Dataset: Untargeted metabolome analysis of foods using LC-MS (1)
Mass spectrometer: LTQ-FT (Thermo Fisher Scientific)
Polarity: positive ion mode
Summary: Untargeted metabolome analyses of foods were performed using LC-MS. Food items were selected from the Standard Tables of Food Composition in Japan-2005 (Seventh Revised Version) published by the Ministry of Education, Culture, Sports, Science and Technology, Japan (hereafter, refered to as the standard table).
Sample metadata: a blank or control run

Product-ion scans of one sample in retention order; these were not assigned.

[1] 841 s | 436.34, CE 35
112.99 28
150.92 165
260.93 41
269.02 105
279.20 25
390.59 490
391.20 1000

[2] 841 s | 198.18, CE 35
69.01 105
79.03 307
81.05 276
82.93 872
93.03 436
95.08 468
95.91 132
97.03 1000
99.96 131
106.95 178
109.07 87
110.05 156
110.90 187
119.07 127
121.02 87
124.24 321
125.06 237
127.27 84
151.02 320
156.72 199
180.03 280
181.02 518

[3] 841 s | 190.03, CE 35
158.01 1000
166.75 75
172.12 45

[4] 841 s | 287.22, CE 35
94.84 205
217.12 112
225.22 165
246.13 122
247.07 423
255.08 263
269.05 1000

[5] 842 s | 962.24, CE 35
788.27 1000

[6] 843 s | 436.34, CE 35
261.03 47
359.88 30
391.01 1000
391.72 26
396.13 75

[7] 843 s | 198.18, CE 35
68.92 133
70.96 65
74.25 176
81.00 66
82.93 376
84.89 95
95.34 93
96.89 1000
107.01 265
110.87 173
114.19 151
121.04 243
123.11 59
124.25 62
135.04 69
139.12 141
142.30 86
151.80 85
156.16 75
156.95 104
179.96 413
181.45 62

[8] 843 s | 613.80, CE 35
357.16 788
415.63 1000
558.06 330
563.19 451
583.86 307

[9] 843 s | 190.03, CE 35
133.13 54
144.97 33
148.84 204
158.02 1000
169.12 83
173.06 17

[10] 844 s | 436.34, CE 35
259.41 88
360.90 227
366.21 127
391.03 247
392.13 1000
395.90 128
428.28 95

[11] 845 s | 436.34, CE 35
148.96 50
369.00 182
390.93 1000
395.06 70
408.87 216
418.00 32

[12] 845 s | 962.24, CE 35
865.78 246
952.52 1000

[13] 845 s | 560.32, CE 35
532.44 1000

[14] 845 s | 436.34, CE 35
148.94 34
239.17 71
264.94 52
279.11 88
280.01 36
308.16 31
325.48 48
392.07 1000
395.95 40
407.01 270
418.55 83

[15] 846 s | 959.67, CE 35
941.58 1000

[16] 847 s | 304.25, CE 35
150.98 68
163.07 40
176.60 64
236.58 44
256.28 156
257.95 234
268.87 108
271.97 85
280.06 60
285.85 136
287.00 1000

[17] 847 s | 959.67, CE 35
340.55 625
706.09 1000

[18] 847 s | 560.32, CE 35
409.56 982
513.90 1000
533.38 282
542.52 181
551.15 452

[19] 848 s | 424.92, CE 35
257.02 1000
283.22 391
395.00 493
407.23 244

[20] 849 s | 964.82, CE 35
723.34 1000

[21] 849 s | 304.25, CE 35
188.86 56
198.63 28
272.03 38
276.79 33
280.91 156
286.63 1000
287.29 103

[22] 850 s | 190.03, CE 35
148.94 214
157.07 28
157.94 1000
160.93 63
166.90 171
168.89 82
171.79 80

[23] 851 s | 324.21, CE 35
212.12 22
268.14 1000

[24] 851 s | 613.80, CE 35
374.00 370
559.05 788
591.98 1000
595.97 276

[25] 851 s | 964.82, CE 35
956.11 1000

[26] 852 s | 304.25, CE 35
190.19 230
263.02 315
273.16 235
286.78 1000
304.07 588

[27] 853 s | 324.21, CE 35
212.13 36
268.17 1000

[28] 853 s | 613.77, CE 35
414.73 1000

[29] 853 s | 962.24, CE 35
337.63 641
376.21 856
908.55 1000

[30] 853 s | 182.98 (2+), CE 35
138.83 17
141.83 1000
159.63 19
164.93 10

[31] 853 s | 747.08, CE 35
729.08 1000

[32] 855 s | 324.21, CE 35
212.19 49
268.16 1000

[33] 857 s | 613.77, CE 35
308.86 471
355.25 1000
596.40 396
599.83 974
603.13 395

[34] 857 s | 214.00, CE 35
140.97 50
157.93 120
168.24 12
172.81 1000
177.05 16
185.95 36
195.83 133
197.27 13

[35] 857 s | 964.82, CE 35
460.78 169
829.17 127
862.79 382
920.02 1000

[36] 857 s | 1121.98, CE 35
439.00 176
790.40 149
890.10 567
891.54 571
990.32 1000
991.18 315
1122.14 133

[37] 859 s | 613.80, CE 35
604.55 1000

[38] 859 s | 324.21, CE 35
268.16 291
269.27 1000
309.09 25

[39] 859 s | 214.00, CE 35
158.16 31
172.93 1000
190.95 50
195.37 15
196.01 101

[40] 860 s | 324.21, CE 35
253.16 15
268.20 190
269.13 1000
281.48 14
288.97 14
302.14 19
307.55 22

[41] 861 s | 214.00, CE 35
172.97 1000
196.08 227
197.15 20

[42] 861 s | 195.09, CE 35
89.09 102
133.03 97
137.95 1000
139.18 21
153.86 101
163.12 58
164.87 10
176.97 234

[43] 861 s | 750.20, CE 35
504.88 749
731.89 1000

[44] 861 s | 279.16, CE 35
153.29 62
166.90 171
195.17 168
204.90 1000
207.03 27
243.36 105
246.87 24

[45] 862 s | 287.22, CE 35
166.51 499
171.26 564
204.93 1000
222.89 543
270.27 590

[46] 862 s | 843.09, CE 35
843.54 1000

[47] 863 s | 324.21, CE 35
111.20 22
162.83 23
183.87 29
212.08 11
213.26 21
227.48 34
253.08 27
268.14 106
269.18 1000
279.80 22
304.41 19

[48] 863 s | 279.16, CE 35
148.93 244
163.15 88
204.74 1000
205.34 22
260.41 219

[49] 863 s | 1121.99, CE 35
534.16 715
652.00 667
767.07 283
768.12 536
780.10 253
878.20 748
990.20 563
1122.27 1000

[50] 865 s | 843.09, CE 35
252.28 1000
392.52 399
435.46 307

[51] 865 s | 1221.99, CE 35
342.50 331
611.86 243
878.11 1000
969.93 65
1090.04 518
1221.76 79

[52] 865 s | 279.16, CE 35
125.36 93
148.92 160
184.94 16
204.87 1000
221.13 139
247.20 50
260.86 241

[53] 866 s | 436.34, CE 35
260.62 53
329.68 11
337.32 11
391.10 1000

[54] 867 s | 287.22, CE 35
96.88 273
145.56 1000
186.96 238
199.22 271
245.13 306
268.72 278

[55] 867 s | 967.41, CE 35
483.58 1000

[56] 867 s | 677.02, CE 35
626.95 507
640.45 1000
656.42 415
658.94 566
659.55 919

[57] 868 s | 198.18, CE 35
70.93 142
72.19 212
79.06 219
82.08 211
82.99 877
85.90 79
88.04 193
94.85 385
96.87 568
98.22 169
107.09 1000
111.01 290
114.13 585
121.38 264
125.05 378
128.33 158
134.95 70
180.26 615

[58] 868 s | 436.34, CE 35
148.72 36
260.53 172
391.03 1000
400.99 40
419.16 54

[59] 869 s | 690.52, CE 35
673.00 502
675.37 1000

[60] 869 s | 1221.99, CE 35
633.93 225
666.52 137
878.18 47
978.34 153
1090.08 123
1090.96 86
1222.05 1000
